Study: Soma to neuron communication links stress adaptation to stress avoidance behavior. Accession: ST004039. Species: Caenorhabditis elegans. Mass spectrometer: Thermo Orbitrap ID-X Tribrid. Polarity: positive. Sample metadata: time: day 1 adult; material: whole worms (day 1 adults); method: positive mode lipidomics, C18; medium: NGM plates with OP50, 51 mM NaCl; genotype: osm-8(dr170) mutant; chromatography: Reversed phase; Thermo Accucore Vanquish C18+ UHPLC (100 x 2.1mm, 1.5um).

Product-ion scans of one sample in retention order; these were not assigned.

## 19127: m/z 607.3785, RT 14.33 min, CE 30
```
{327.076, 1}
{383.141, 11}
{439.203, 39}
{440.207, 1}
{495.265, 100}
{496.269, 4}
{551.328, 28}
{552.332, 1}
```

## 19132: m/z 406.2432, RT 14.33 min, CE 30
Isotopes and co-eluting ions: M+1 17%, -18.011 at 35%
```
{88.112, 100}
{145.977, 45}
{267.832, 49}
{381.800, 45}
```

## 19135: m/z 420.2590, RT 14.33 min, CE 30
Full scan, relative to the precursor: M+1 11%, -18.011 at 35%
```
{54.989, 85}
{97.065, 93}
{141.162, 96}
{190.925, 85}
{198.892, 100}
{373.114, 95}
```

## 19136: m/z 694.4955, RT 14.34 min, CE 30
```
{309.750, 33}
{344.967, 33}
{495.265, 87}
{551.333, 100}
{607.393, 71}
{663.459, 50}
```

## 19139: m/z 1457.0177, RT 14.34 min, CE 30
```
{151.934, 97}
{179.942, 89}
{213.054, 97}
{314.714, 87}
{334.020, 87}
{847.325, 96}
{869.635, 88}
{938.788, 90}
{1026.549, 90}
{1070.200, 87}
{1135.337, 97}
{1375.240, 100}
{1410.988, 96}
{1421.527, 92}
```

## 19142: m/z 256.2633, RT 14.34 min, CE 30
```
{107.959, 13}
{120.071, 12}
{154.676, 12}
{256.263, 100}
```

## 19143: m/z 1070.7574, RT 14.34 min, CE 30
```
{310.079, 100}
{398.428, 82}
{426.886, 77}
{638.724, 83}
{712.720, 81}
```

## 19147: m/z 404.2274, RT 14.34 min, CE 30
```
{83.983, 25}
{88.112, 100}
{129.975, 28}
{169.027, 25}
{227.982, 28}
```

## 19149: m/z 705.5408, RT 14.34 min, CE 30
```
{100.895, 5}
{161.869, 5}
{276.930, 6}
{439.203, 13}
{448.427, 5}
{495.265, 100}
{495.347, 9}
{551.328, 94}
{607.391, 79}
{663.451, 34}
```

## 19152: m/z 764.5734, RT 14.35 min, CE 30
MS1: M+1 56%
```
{102.128, 100}
{103.131, 1}
{325.276, 2}
```

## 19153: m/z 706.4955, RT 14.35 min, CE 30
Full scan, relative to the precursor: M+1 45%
```
{179.825, 2}
{266.312, 2}
{439.203, 17}
{495.266, 100}
{496.267, 11}
{551.329, 100}
{552.329, 8}
{607.390, 69}
{608.396, 8}
{663.453, 26}
```

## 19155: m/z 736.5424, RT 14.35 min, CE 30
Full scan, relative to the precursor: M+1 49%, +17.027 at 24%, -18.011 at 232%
```
{80.871, 93}
{123.768, 99}
{126.382, 90}
{170.204, 100}
{583.414, 92}
```

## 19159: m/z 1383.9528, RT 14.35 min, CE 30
```
{145.662, 81}
{311.464, 86}
{322.525, 86}
{358.891, 95}
{489.361, 100}
```

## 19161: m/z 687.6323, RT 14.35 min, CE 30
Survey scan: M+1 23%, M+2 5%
```
{79.974, 44}
{113.059, 100}
{133.085, 63}
{173.081, 53}
```

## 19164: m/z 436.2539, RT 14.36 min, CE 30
```
{68.080, 10}
{71.086, 13}
{80.902, 10}
{149.023, 100}
{167.034, 26}
{375.688, 10}
```

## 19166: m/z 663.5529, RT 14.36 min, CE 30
```
{383.141, 4}
{439.203, 25}
{440.207, 3}
{495.266, 100}
{496.269, 13}
{551.328, 55}
{552.332, 9}
{607.391, 21}
{608.394, 4}
{663.553, 9}
```

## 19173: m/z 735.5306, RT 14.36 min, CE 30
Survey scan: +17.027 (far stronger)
```
{104.852, 93}
{200.159, 100}
{285.868, 88}
{431.301, 88}
```

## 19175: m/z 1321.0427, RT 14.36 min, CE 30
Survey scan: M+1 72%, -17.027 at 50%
```
{551.325, 77}
{556.674, 77}
{607.389, 100}
{718.512, 77}
{1209.996, 78}
```

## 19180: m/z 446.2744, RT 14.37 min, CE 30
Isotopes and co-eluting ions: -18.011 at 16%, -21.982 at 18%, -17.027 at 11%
```
{55.460, 33}
{65.168, 28}
{86.558, 28}
{88.112, 100}
{102.128, 56}
{126.302, 28}
{141.060, 28}
{161.447, 28}
{172.757, 34}
{223.714, 35}
{229.730, 31}
{262.519, 30}
```

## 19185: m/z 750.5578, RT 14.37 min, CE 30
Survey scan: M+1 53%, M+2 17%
```
{88.112, 100}
{89.115, 1}
{184.073, 2}
```

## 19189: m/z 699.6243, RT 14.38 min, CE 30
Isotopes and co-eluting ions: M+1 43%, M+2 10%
```
{105.980, 88}
{143.488, 100}
{179.443, 72}
{407.028, 79}
```

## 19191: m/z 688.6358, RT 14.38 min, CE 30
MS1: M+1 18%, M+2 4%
```
{89.060, 98}
{113.060, 79}
{124.009, 53}
{133.086, 100}
{207.824, 56}
{297.245, 62}
```

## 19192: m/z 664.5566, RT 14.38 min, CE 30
```
{383.140, 3}
{384.144, 4}
{439.203, 14}
{440.206, 23}
{495.266, 39}
{496.269, 100}
{497.271, 8}
{551.328, 17}
{552.331, 70}
{553.333, 5}
{607.393, 2}
{608.394, 30}
{609.398, 3}
{664.566, 24}
```

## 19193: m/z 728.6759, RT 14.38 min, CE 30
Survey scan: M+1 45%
```
{88.112, 100}
{89.116, 5}
{370.036, 4}
{491.964, 5}
```

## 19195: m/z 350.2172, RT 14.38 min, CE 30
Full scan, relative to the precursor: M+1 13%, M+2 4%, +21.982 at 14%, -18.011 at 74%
```
{93.981, 95}
{113.199, 92}
{122.667, 96}
{193.991, 100}
```

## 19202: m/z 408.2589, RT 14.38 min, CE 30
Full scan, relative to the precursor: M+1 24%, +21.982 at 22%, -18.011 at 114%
```
{97.216, 87}
{165.161, 100}
{194.692, 88}
{358.665, 87}
```

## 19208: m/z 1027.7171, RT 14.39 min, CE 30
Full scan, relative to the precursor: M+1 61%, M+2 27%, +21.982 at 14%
```
{114.414, 5}
{116.070, 100}
{418.082, 5}
```

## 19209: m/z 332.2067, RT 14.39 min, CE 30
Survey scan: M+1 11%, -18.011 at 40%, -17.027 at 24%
```
{56.091, 59}
{88.112, 100}
{108.964, 62}
{141.941, 55}
```

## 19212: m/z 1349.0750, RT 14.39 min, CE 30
```
{386.930, 81}
{408.932, 100}
{412.950, 86}
{629.696, 89}
{686.452, 91}
```

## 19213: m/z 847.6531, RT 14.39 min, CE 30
```
{102.055, 100}
{131.145, 26}
{207.798, 23}
{265.124, 28}
{467.056, 23}
{603.574, 58}
{631.567, 67}
```
